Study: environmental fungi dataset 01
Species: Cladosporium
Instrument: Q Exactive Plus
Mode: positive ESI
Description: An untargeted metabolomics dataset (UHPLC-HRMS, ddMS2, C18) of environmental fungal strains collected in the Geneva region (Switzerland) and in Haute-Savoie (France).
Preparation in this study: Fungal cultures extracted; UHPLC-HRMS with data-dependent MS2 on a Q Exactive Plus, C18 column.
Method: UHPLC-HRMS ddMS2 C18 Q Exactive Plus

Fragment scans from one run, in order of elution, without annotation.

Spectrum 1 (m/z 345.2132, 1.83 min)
- Large, >15%: 86.0970 228.1345 345.2139 72.0815 186.1239 214.1181 232.1290
- Small, <15%: 116.0710 152.0710 215.1025 127.0866 70.0658 141.1021 198.0756 200.1396 328.1859 183.1127 282.1818 69.0705 87.0557 117.0741 211.1077

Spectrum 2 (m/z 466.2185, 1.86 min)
- Large, >15%: 466.2181 382.1761 430.1976 448.2095 150.0918 72.0816 216.1232 188.0706 84.0813
- Small, <15%: 412.1880 205.0971 130.0653 86.0969 70.0657 394.1778 198.1117 283.1053 331.1278 182.1174 146.0599 180.1016 331.2643

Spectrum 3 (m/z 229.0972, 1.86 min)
- Large, >15%: 229.0970 183.0916 86.0970 116.0709
- Small, <15%: 70.0658 201.1229

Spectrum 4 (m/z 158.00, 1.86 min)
- Large, >15%: 125.0027 97.0081 106.9924
- Small, <15%: 78.9977 139.0182

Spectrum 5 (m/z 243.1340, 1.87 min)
- Large, >15%: 86.0970 84.0450 197.1285 132.1020 243.1340
- Small, <15%: 141.0658 129.0660 225.1234 56.0503

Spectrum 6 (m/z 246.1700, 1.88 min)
- Large, >15%: 86.0970 132.1019
- Small, <15%: 69.0706 87.1002 115.0756 246.1692

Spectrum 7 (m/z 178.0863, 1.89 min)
- Large, >15%: 160.0757 132.0809 178.0864 119.0493 91.0548
- Small, <15%: 132.0444 58.0659 142.0652 118.0654 88.0221 115.0546

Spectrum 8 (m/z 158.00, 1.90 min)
- Large, >15%: 125.0026 97.0081 106.9923
- Small, <15%: 78.9977 139.0181

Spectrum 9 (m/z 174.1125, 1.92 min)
- Large, >15%: 86.0971 132.1020 128.1071

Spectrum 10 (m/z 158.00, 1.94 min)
- Large, >15%: 125.0026 97.0081 106.9923 78.9977
- Small, <15%: 139.0182

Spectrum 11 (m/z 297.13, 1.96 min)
- Large, >15%: 266.9990 283.0302 91.0579 104.0532 73.0475 281.0507 225.0427 56.0503 61.0114
- Small, <15%: 297.1257 227.0219 120.0810 223.0268 166.0863 229.0008 285.0106 268.9791 265.0192 249.1238

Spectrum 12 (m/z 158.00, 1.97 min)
- Large, >15%: 125.0027 97.0081 106.9923
- Small, <15%: 78.9977 139.0182

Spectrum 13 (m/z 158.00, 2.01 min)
- Large, >15%: 125.0026 97.0080 106.9923 78.9976
- Small, <15%: 139.0181

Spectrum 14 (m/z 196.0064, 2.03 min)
- Large, >15%: 196.0063
- Small, <15%: 177.9957 124.0217 122.0061 150.0007 123.0140 152.0163 172.9774 149.9613 58.9958 80.0502 130.9818 126.0012 97.0114 85.9459 126.9720 171.0127 140.0162 143.9746 144.9827 51.9407 131.9509

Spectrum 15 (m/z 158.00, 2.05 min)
- Large, >15%: 125.0027 97.0081 106.9924
- Small, <15%: 78.9977 139.0181

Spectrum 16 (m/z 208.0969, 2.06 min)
- Large, >15%: 120.0810 166.0863 162.0913
- Small, <15%: 184.9693

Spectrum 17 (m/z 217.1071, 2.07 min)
- Large, >15%: 173.0808 217.1069 155.0702 111.0444 83.0497 101.0601 129.0547 89.0602
- Small, <15%: 199.0964 55.0550 127.0755 113.0599 89.0238 87.0446

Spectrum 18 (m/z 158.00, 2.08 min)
- Large, >15%: 125.0027 97.0081 106.9924 78.9977
- Small, <15%: 139.0182

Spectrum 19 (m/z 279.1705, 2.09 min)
- Large, >15%: 86.0970 120.0810 149.0234
- Small, <15%: 279.1705 69.0706 166.0862

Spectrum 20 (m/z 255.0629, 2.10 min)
- Large, >15%: 255.0632 213.9228
- Small, <15%: 55.9353 70.0658 209.1298 245.8625 85.9911 147.0788 95.0200

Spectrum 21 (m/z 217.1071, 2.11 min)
- Large, >15%: 173.0809 217.1071 155.0703 111.0444 83.0498 55.0551 101.0602 89.0603 129.0549
- Small, <15%: 199.0963 113.0600 127.0755 89.0239 85.0654

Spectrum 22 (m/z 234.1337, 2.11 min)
- Large, >15%: 217.1071 173.0809 111.0444 155.0703
- Small, <15%: 83.0498 101.0602 199.0964 55.0551 129.0547 89.0604

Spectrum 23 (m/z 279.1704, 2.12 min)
- Large, >15%: 120.0810
- Small, <15%: 86.0970 279.1703 103.0546

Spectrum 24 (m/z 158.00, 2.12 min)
- Large, >15%: 125.0027 97.0081 106.9924 78.9977
- Small, <15%: 139.0182

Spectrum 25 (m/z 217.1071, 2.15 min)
- Large, >15%: 173.0808 217.1069 155.0702 111.0444 83.0498 89.0602 55.0551 129.0548 101.0601
- Small, <15%: 199.0966 100.0397 127.0757 113.0601 89.0237

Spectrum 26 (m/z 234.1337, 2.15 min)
- Large, >15%: 217.1070 173.0808 155.0702 111.0444
- Small, <15%: 83.0498 199.0964 101.0603 129.0546 55.0551 89.0602

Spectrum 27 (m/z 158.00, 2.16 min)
- Large, >15%: 125.0027 97.0081 106.9923 78.9977
- Small, <15%: 139.0181

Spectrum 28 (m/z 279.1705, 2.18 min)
- Large, >15%: 86.0970 120.0810 279.1701 149.0233
- Small, <15%: 166.0862 103.0546 233.1643

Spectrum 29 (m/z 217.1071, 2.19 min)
- Large, >15%: 173.0808 217.1070 155.0702 111.0444 83.0498 55.0550 89.0602 101.0601 129.0548
- Small, <15%: 199.0965 113.0600 127.0755

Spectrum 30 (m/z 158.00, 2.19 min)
- Large, >15%: 125.0027 97.0081 106.9923 78.9977
- Small, <15%: 139.0181

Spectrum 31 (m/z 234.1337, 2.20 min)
- Large, >15%: 217.1070 173.0808 155.0703 111.0443
- Small, <15%: 83.0497 199.0965 101.0600 129.0546 89.0602 55.0550 65.9862

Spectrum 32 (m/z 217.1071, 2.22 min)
- Large, >15%: 217.1069 173.0808 155.0702 111.0444 83.0498 129.0547 101.0602 89.0603
- Small, <15%: 55.0550 199.0964 127.0754 113.0599

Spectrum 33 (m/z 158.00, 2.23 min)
- Large, >15%: 125.0026 97.0081 106.9923
- Small, <15%: 78.9977 139.0181

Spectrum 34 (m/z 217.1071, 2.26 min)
- Large, >15%: 173.0807 217.1068 155.0701 111.0443 83.0497 55.0550 129.0547 89.0602 101.0601
- Small, <15%: 199.0963 113.0600 127.0754 173.0134 85.0653

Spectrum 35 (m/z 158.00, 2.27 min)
- Large, >15%: 125.0026 97.0081 106.9923
- Small, <15%: 78.9977 139.0182

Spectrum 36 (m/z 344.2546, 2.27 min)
- Large, >15%: 86.0970 213.1597 185.1647 72.0815
- Small, <15%: 344.2534 231.1701 69.0705 199.1808

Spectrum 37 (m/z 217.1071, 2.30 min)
- Large, >15%: 217.1068 173.0808 155.0702 111.0444 83.0498 55.0550 89.0602 129.0548 101.0600
- Small, <15%: 199.0964 173.0135 127.0757 113.0599 98.0603 157.9894

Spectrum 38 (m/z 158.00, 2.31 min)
- Large, >15%: 125.0026 97.0080 106.9923
- Small, <15%: 78.9976 139.0181

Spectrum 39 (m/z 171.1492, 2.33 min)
- Large, >15%: 171.1491 89.0715 72.0451
- Small, <15%: 83.0862 55.0552 153.0561 148.0185 126.9557 97.0081 144.9660 69.0705 65.9395 94.0612 130.0080 107.0857 65.9356 120.0239

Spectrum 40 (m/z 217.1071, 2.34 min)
- Large, >15%: 217.1067 173.0807 155.0702 111.0443 83.0497 129.0547 55.0550 89.0603
- Small, <15%: 101.0601 199.0959 173.0134 98.0603 127.0753 113.0598 130.0320 87.0444

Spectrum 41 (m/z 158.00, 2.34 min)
- Large, >15%: 125.0026 97.0080 106.9923 78.9976
- Small, <15%: 139.0181

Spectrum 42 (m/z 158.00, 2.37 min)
- Large, >15%: 125.0026 97.0080 106.9923 78.9976
- Small, <15%: 139.0182

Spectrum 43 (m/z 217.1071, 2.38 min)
- Large, >15%: 217.1066 173.0808 155.0702 111.0444 83.0498 55.0551 129.0547
- Small, <15%: 101.0600 89.0604 173.0137 199.0961 98.0602 130.0320 55.9351 127.0756 85.0651

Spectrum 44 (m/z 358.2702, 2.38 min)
- Large, >15%: 86.0969 227.1750 199.1805
- Small, <15%: 358.2692 69.0707 116.0708

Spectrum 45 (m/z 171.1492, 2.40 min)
- Large, >15%: 171.1491 89.0715 72.0451 83.0862
- Small, <15%: 55.0550 97.0080 126.9553 148.0184 69.0705 144.9657 125.0960 130.0082

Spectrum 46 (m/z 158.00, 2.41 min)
- Large, >15%: 125.0027 97.0081 106.9923
- Small, <15%: 78.9977 139.0182 158.0026

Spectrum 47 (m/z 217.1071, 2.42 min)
- Large, >15%: 217.1068 173.0808 155.0702 111.0444 83.0497 129.0549 55.0550 89.0603
- Small, <15%: 101.0598 65.9352 199.0970 98.0604 130.0321 173.0136 113.0599 129.0699 127.0756 55.9352

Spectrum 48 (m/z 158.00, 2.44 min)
- Large, >15%: 125.0027 97.0081 106.9923
- Small, <15%: 78.9977 139.0182

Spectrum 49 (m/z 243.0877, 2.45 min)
- Large, >15%: 243.0876 172.0867
- Small, <15%: 216.0764 198.0653 66.9210 145.0762 170.0706 219.9655 200.0815 86.0970 84.0449 194.9948 157.0624

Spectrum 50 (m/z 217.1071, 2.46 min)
- Large, >15%: 217.1066 173.0808 155.0702 111.0443 83.0497 55.0551 129.0548 89.0603 101.0601
- Small, <15%: 173.0132 98.0604 199.0965 129.0699 55.9352 130.0322 91.0545 157.9885 113.0598

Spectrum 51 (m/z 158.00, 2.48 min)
- Large, >15%: 125.0026 97.0081 106.9923
- Small, <15%: 78.9977 139.0181 158.0028

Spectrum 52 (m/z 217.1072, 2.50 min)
- Large, >15%: 217.1066 173.0808 155.0702 111.0444 83.0498 129.0548 101.0602 55.0550 89.0602
- Small, <15%: 173.0136 199.0963 98.0605 55.9352 129.0697 157.9901 67.0549 130.0322 127.0758 85.0652 80.1074

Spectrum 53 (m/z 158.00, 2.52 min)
- Large, >15%: 125.0027 97.0081 106.9923
- Small, <15%: 78.9976 139.0181

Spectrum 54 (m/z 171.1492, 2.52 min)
- Large, >15%: 171.1490 89.0715 72.0451 83.0862
- Small, <15%: 55.0551 148.0184 97.0082 130.0077 126.9554 53.9398 144.9658 69.0705 120.0238 147.9645 88.9528

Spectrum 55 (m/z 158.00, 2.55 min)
- Large, >15%: 125.0027 97.0081 106.9923 78.9977
- Small, <15%: 139.0182

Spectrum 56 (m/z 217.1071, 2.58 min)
- Large, >15%: 217.1066 173.0809 155.0702 111.0444 83.0498 173.0136
- Small, <15%: 129.0549 89.0603 98.0605 130.0326 55.0551 55.9352 199.0963 101.0601 115.9792 129.0699 157.9897 186.9929 139.8914 121.1010 58.9515 130.0232

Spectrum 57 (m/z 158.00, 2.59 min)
- Large, >15%: 125.0027 97.0081 106.9923 78.9977
- Small, <15%: 139.0182

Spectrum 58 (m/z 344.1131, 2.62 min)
- Large, >15%: 298.1072 344.1125 179.0336
- Small, <15%: 151.0388 91.0546 105.0704 120.0810

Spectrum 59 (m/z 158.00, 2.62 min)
- Large, >15%: 125.0027 97.0081 106.9923
- Small, <15%: 78.9977 139.0181

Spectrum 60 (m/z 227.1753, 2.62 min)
- Large, >15%: 86.0970 227.1752 199.1805 154.1589 182.1539
- Small, <15%: 114.0916 69.0706 72.0449 98.0966
